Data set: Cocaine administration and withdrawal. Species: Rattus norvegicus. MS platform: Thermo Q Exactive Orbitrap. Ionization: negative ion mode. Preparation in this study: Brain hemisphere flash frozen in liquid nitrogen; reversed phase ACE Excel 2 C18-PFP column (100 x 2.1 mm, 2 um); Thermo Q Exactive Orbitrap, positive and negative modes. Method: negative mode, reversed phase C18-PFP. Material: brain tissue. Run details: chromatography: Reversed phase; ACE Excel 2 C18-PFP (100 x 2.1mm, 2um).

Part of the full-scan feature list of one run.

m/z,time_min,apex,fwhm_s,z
900.4,0.67,2.0e4,2,-
737.5,0.67,1.9e4,3,-
723.7,0.67,1.8e4,4,-
665.0,0.67,1.7e4,4,-
785.7,0.67,1.7e4,2,-
260.1,0.67,1.6e4,2,-
925.9,0.67,1.6e4,4,-
702.9,0.67,1.6e4,3,-
656.0,0.67,1.5e4,3,-
971.3,0.67,1.4e4,2,-
774.1,0.67,1.4e4,2,-
485.9,0.67,1.3e4,4,-
590.0,0.67,1.3e4,4,-
442.9,0.68,3.4e4,3,-
211.0,0.68,3.3e4,4,-
225.0,0.68,3.1e4,2,-
871.5,0.68,3.0e4,3,1
442.1,0.68,2.9e4,2,-
350.1,0.68,2.6e4,3,-
389.0,0.68,2.6e4,4,-
406.0,0.68,2.5e4,2,-
564.8,0.68,2.4e4,7,-
754.8,0.68,2.4e4,4,-
691.0,0.68,2.3e4,2,-
958.7,0.68,2.2e4,4,-
583.9,0.68,2.2e4,4,-
148.2,0.68,2.1e4,2,-
625.1,0.68,2.1e4,3,-
447.0,0.68,2.1e4,3,-
232.2,0.68,2.0e4,2,-
281.0,0.68,2.0e4,2,-
159.1,0.68,2.0e4,3,-
301.9,0.68,1.9e4,4,-
519.2,0.68,1.9e4,4,-
629.9,0.68,1.8e4,4,-
483.9,0.68,1.7e4,4,-
673.7,0.68,1.7e4,5,-
746.6,0.68,1.6e4,4,-
613.1,0.68,1.6e4,4,-
544.9,0.68,1.6e4,5,-
406.9,0.68,1.6e4,2,-
408.9,0.68,1.6e4,4,-
943.3,0.68,1.4e4,2,-
384.0,0.68,1.3e4,3,-
751.0,0.68,1.3e4,3,-
862.5,0.68,1.1e4,2,-
263.0,0.69,3.7e4,4,-
131.0,0.69,3.7e4,5,-
340.0,0.69,2.9e4,3,-
284.9,0.69,2.8e4,3,-
387.1,0.69,2.8e4,5,-
219.0,0.69,2.7e4,2,-
157.1,0.69,2.6e4,3,-
348.0,0.69,2.6e4,5,-
130.1,0.69,2.4e4,2,-
438.0,0.69,2.3e4,4,-
244.3,0.69,9.5e3,2,-
228.1,0.70,3.2e4,2,-
116.2,0.70,3.0e4,2,-
209.1,0.70,2.9e4,2,-
231.1,0.70,2.1e4,4,-
558.9,0.70,1.7e4,6,-
163.1,0.70,1.6e4,1,-
411.9,0.70,1.6e4,2,-
132.1,0.70,1.2e4,1,-
85.0,0.70,8.8e3,1,-
369.0,0.70,3.2e4,3,-
109.1,0.70,3.0e4,1,-
338.0,0.70,2.9e4,2,-
339.0,0.70,2.5e4,6,-
194.1,0.70,2.4e4,1,-
121.1,0.70,2.2e4,1,-
549.8,0.70,2.0e4,5,-
277.1,0.70,1.9e4,4,-
153.2,0.70,1.7e4,1,-
384.4,0.70,1.7e4,1,-
572.1,0.70,1.6e4,1,-
390.3,0.70,1.2e4,2,-
470.1,0.70,1.1e4,2,-
170.1,0.70,1.1e4,1,-
152.2,0.70,9.3e3,1,-
418.1,0.70,8.7e3,1,-
477.0,0.70,7.7e3,1,-
738.7,0.70,6.1e3,1,-
378.9,0.71,3.1e4,1,-
205.0,0.71,2.6e4,2,-
349.1,0.71,2.4e4,4,-
137.1,0.71,1.8e4,1,-
739.9,0.71,7.7e3,1,-
138.1,0.71,7.3e3,1,-
563.0,0.71,6.9e3,2,-
714.6,0.71,3.7e4,2,-
543.9,0.71,3.0e4,1,-
103.1,0.71,2.9e4,5,-
708.3,0.71,2.6e4,2,-
540.0,0.71,2.5e4,2,-
541.0,0.71,2.1e4,3,-
524.1,0.71,1.7e4,2,-
883.6,0.71,1.5e4,1,-
692.0,0.71,9.3e3,2,-
843.9,0.72,2.2e4,1,-
176.1,0.73,3.0e4,2,-
321.9,0.73,2.5e4,2,-
508.4,0.73,2.2e4,5,-
948.9,0.73,1.4e4,3,-
230.1,0.73,5.5e3,3,-
183.1,0.73,3.6e4,2,-
772.9,0.73,3.3e4,2,-
877.0,0.73,1.9e4,3,-
877.7,0.73,1.1e4,2,-
443.1,0.73,8.8e3,8,-
605.2,0.73,8.3e3,3,-
439.9,0.73,7.6e3,2,-
207.1,0.73,7.1e3,3,-
875.9,0.73,5.8e3,3,-
870.0,0.74,3.7e4,4,1
682.3,0.74,2.6e4,3,-
355.2,0.74,2.4e4,3,-
424.9,0.74,2.3e4,2,-
598.3,0.74,1.8e4,3,-
884.0,0.74,1.5e4,2,-
434.9,0.74,1.3e4,2,-
527.9,0.74,1.3e4,2,1
941.9,0.74,1.3e4,3,-
987.2,0.74,1.2e4,3,1
425.9,0.74,1.1e4,3,-
980.4,0.74,1.1e4,5,-
431.1,0.74,1.1e4,2,-
940.9,0.74,9.9e3,3,-
979.3,0.74,9.8e3,3,-
969.9,0.74,8.7e3,2,1
412.1,0.74,8.0e3,2,-
534.1,0.74,6.8e3,1,-
142.3,0.74,5.7e3,5,-
599.0,0.75,3.5e4,3,1
280.9,0.75,2.9e4,3,-
818.1,0.75,2.1e4,2,1
618.0,0.75,2.0e4,3,-
701.9,0.75,2.0e4,2,-
992.1,0.75,1.9e4,2,-
697.1,0.75,1.7e4,2,-
631.2,0.75,1.5e4,2,1
546.9,0.75,1.4e4,2,-
611.2,0.75,1.4e4,3,-
960.0,0.75,1.3e4,3,1
664.8,0.75,1.2e4,2,-
379.1,0.75,9.7e3,4,-
538.1,0.75,8.8e3,4,-
968.2,0.75,7.9e3,2,1
523.2,0.75,7.8e3,2,-
711.9,0.75,6.7e3,3,-
623.0,0.75,5.8e3,3,-
458.2,0.75,5.3e3,3,-
247.0,0.75,5.0e3,3,-
444.0,0.75,3.6e4,3,-
354.2,0.75,2.2e4,3,-
456.0,0.75,1.8e4,2,-
800.1,0.75,1.5e4,2,1
423.2,0.75,1.4e4,2,1
353.2,0.75,1.3e4,2,-
609.0,0.75,9.7e3,3,-
788.2,0.75,9.5e3,4,-
530.0,0.75,6.3e3,4,-
468.2,0.75,5.5e3,2,-
207.8,0.76,3.2e4,3,-
220.1,0.76,1.3e4,2,-
313.2,0.76,9.0e3,2,-
350.1,0.76,8.9e3,3,-
283.2,0.76,8.1e3,3,1
562.1,0.76,7.0e3,3,-
704.1,0.76,6.8e3,3,-
277.1,0.76,5.3e3,2,-
606.0,0.77,2.5e4,2,1
365.2,0.77,1.7e4,6,-
386.9,0.77,1.5e4,3,-
450.1,0.77,1.0e4,3,1
100.1,0.77,7.5e3,2,-
465.2,0.77,6.2e3,2,-
792.0,0.77,5.8e3,3,-
219.2,0.77,5.7e3,5,-
233.2,0.78,1.6e4,3,1
159.1,0.78,1.5e4,2,-
845.0,0.78,1.4e4,2,1
380.1,0.78,6.9e3,2,-
732.1,0.78,5.5e3,3,-
607.0,0.78,5.2e3,6,-
317.1,0.78,7.5e3,5,-
264.1,0.78,5.9e3,3,-
203.2,0.78,5.7e3,2,-
144.1,0.79,2.9e4,2,-
188.1,0.79,2.5e4,2,-
705.9,0.79,6.5e3,4,-
278.2,0.80,1.2e4,2,1
242.1,0.80,9.9e3,3,-
367.1,0.80,9.0e3,4,-
648.0,0.80,8.0e3,3,1
531.2,0.80,7.7e3,3,-
413.9,0.81,3.0e4,2,1
251.2,0.81,1.9e4,2,-
299.1,0.81,1.8e4,2,1
196.0,0.81,1.6e4,2,-
351.1,0.81,1.4e4,2,-
372.1,0.81,9.7e3,4,-
528.0,0.81,8.1e3,2,-
442.1,0.81,7.8e3,2,-
259.2,0.81,7.5e3,2,1
366.1,0.81,7.0e3,5,-
274.2,0.81,6.2e3,2,-
492.8,0.81,5.6e3,2,-
464.2,0.81,5.2e3,2,-
527.0,0.81,5.1e3,3,-
597.2,0.81,5.1e3,3,-
305.1,0.81,1.4e4,3,1
756.8,0.81,1.1e4,2,1
187.2,0.81,1.1e4,3,-
239.2,0.81,1.1e4,2,-
441.1,0.81,9.0e3,4,-
407.4,0.81,8.6e3,3,-
217.2,0.81,8.0e3,2,-
558.9,0.81,7.3e3,1,-
113.1,0.81,7.3e3,8,-
267.1,0.81,7.2e3,2,1
216.2,0.81,5.9e3,5,-
296.2,0.81,5.4e3,2,-
225.2,0.82,1.6e4,2,-
181.1,0.82,6.8e3,5,-
478.8,0.82,5.2e3,3,-
335.2,0.83,1.9e4,3,-
601.1,0.83,1.8e4,5,1
771.1,0.83,1.3e4,2,1
130.0,0.83,9.4e3,2,-
132.1,0.83,9.4e3,3,-
424.3,0.83,6.5e3,5,-
396.0,0.83,5.7e3,2,-
256.2,0.84,2.9e4,3,1
658.1,0.84,1.5e4,6,1
484.9,0.84,1.3e4,5,-
549.0,0.84,9.6e3,5,1
146.0,0.84,6.4e3,2,-
85.0,0.84,6.1e3,3,-
201.1,0.84,5.9e3,4,-
691.2,0.84,5.3e3,3,1
760.1,0.84,8.4e3,2,1
845.0,0.84,7.0e3,3,-
839.2,0.84,6.6e3,3,1
383.2,0.85,1.2e4,4,-
892.9,0.86,1.7e4,2,1
619.9,0.87,1.3e4,3,1
700.1,0.87,1.1e4,2,1
194.0,0.87,7.5e3,5,-
334.2,0.87,5.1e3,2,-
292.2,0.87,1.2e4,2,1
238.1,0.87,9.6e3,2,-
325.1,0.87,8.8e3,2,1
174.1,0.88,1.5e4,2,-
756.1,0.88,7.5e3,2,1
808.2,0.88,6.0e3,3,-
222.1,0.89,3.4e4,2,1
236.0,0.89,1.2e4,3,-
215.1,0.89,7.4e3,2,-
206.0,0.90,1.5e4,2,1
402.0,0.90,5.5e3,3,-
276.1,0.91,1.3e4,2,-
246.1,0.91,3.5e4,2,1
455.9,0.91,1.8e4,2,1
359.1,0.91,1.6e4,3,1
245.1,0.91,5.8e3,3,-
235.0,0.92,3.0e4,2,-
387.0,0.92,1.3e4,2,1
142.1,0.92,6.5e3,2,-
172.1,0.93,2.3e4,2,-
108.0,0.93,2.1e4,2,1
262.0,0.93,2.0e4,2,1
413.9,0.93,8.7e3,2,-
249.1,0.93,8.0e3,2,-
936.0,0.93,7.7e3,2,1
217.1,0.94,1.9e4,2,-
384.8,0.94,1.3e4,2,-
838.2,0.94,9.9e3,2,1
296.1,0.94,8.5e3,2,-
389.1,0.94,6.5e3,2,-
208.1,0.94,5.2e3,2,-
369.0,0.94,5.1e3,2,-
382.1,0.94,2.4e4,2,1
605.0,0.94,8.2e3,2,-
237.1,0.94,6.0e3,3,-
763.2,0.95,1.7e4,7,1
318.1,0.95,8.6e3,2,1
343.2,0.95,5.7e3,2,-
587.1,0.95,5.4e3,2,-
278.1,0.96,1.3e4,2,1
199.1,0.98,1.3e4,2,-
862.0,0.98,6.0e3,3,1
146.1,0.98,1.0e4,2,-
606.1,0.98,7.8e3,3,1
229.1,0.98,6.5e3,2,-
416.2,0.99,1.4e4,4,-
346.2,0.99,8.5e3,2,1
309.1,0.99,6.9e3,2,-
166.1,0.99,5.9e3,3,-
151.0,1.00,2.2e4,2,-
265.2,1.00,2.1e4,2,1
817.1,1.00,1.2e4,2,1
197.1,1.01,1.2e4,3,1
290.1,1.01,5.2e3,2,-
867.1,1.02,2.3e4,3,1
949.1,1.02,1.3e4,2,1
187.1,1.02,1.3e4,2,1
205.0,1.02,1.2e4,3,-
871.1,1.02,9.1e3,2,1
853.1,1.02,7.5e3,2,1
357.1,1.02,1.3e4,2,1
589.1,1.02,9.6e3,2,1
509.9,1.02,9.4e3,2,1
892.1,1.02,7.0e3,2,1
310.1,1.02,6.7e3,2,1
971.1,1.03,2.0e4,2,1
245.2,1.03,1.3e4,2,-
531.9,1.03,1.1e4,2,-
611.0,1.03,7.5e3,3,-
453.0,1.03,7.0e3,2,-
236.1,1.04,2.0e4,2,1
486.9,1.04,1.9e4,3,1
407.9,1.04,1.5e4,2,1
336.2,1.04,1.1e4,2,-
542.2,1.04,5.9e3,2,1
418.0,1.04,5.8e3,2,-
548.9,1.05,1.6e4,2,1
547.9,1.05,1.2e4,2,-
909.0,1.05,8.8e3,3,1
469.9,1.05,5.4e3,3,1
435.0,1.05,5.1e3,2,1
372.2,1.05,1.8e4,2,1
425.0,1.05,7.3e3,2,1
192.0,1.07,3.6e4,2,1
342.2,1.07,9.4e3,3,1
102.1,1.07,6.2e3,3,-
249.1,1.07,5.9e3,3,-
337.2,1.07,5.3e3,3,-
299.2,1.08,2.4e4,2,-
300.0,1.08,1.5e4,2,1
154.1,1.08,1.4e4,2,-
817.1,1.08,1.3e4,2,1
345.2,1.08,1.1e4,2,1
310.2,1.08,1.0e4,2,-
291.2,1.08,1.0e4,2,1
302.4,1.08,8.0e3,2,-
167.1,1.08,7.6e3,3,-
327.2,1.08,6.4e3,2,-
816.3,1.08,5.7e3,1,-
407.2,1.08,5.0e3,2,-
303.0,1.08,2.2e4,2,1
628.1,1.08,2.1e4,2,1
631.1,1.08,2.0e4,2,1
196.1,1.08,1.9e4,2,-
259.1,1.08,1.3e4,3,1
630.1,1.08,6.7e3,1,-
329.1,1.08,6.2e3,3,-
627.2,1.08,5.8e3,2,-
230.2,1.09,2.2e4,2,1
625.0,1.09,1.2e4,2,-
336.1,1.09,7.7e3,2,-
262.1,1.09,6.7e3,2,-
622.0,1.09,6.3e3,2,1
328.1,1.09,5.3e3,2,-
397.1,1.10,3.1e4,2,1
396.4,1.10,1.4e4,3,-
215.1,1.10,1.4e4,2,-
212.1,1.10,8.2e3,2,-
256.1,1.10,6.1e3,4,-
376.1,1.11,1.7e4,2,-
767.0,1.11,7.0e3,5,1
217.0,1.12,1.0e4,2,1
145.0,1.12,9.6e3,2,-
347.1,1.13,1.9e4,2,1
121.0,1.13,1.7e4,3,-
253.0,1.13,1.3e4,3,-
791.4,1.13,2.2e4,2,1
242.1,1.13,1.5e4,3,-
337.1,1.13,1.5e4,2,-
918.2,1.13,1.1e4,2,-
254.1,1.15,1.5e4,2,-
413.1,1.15,1.1e4,6,-
865.0,1.15,5.6e3,4,1
362.1,1.16,2.4e4,2,1
849.0,1.16,5.3e3,4,1
168.1,1.19,1.2e4,2,-
996.0,1.19,7.8e3,3,-
622.8,1.20,5.3e3,2,-
286.1,1.21,8.7e3,2,-
322.2,1.21,6.2e3,2,1
830.1,1.21,1.7e4,2,-
233.0,1.21,5.0e3,3,-
577.2,1.22,7.8e3,3,1
542.1,1.23,8.9e3,3,1
553.0,1.23,7.9e3,4,1
276.1,1.24,3.4e4,5,1
187.1,1.24,6.0e3,2,-
216.1,1.24,2.3e4,2,1
361.1,1.24,2.3e4,3,1
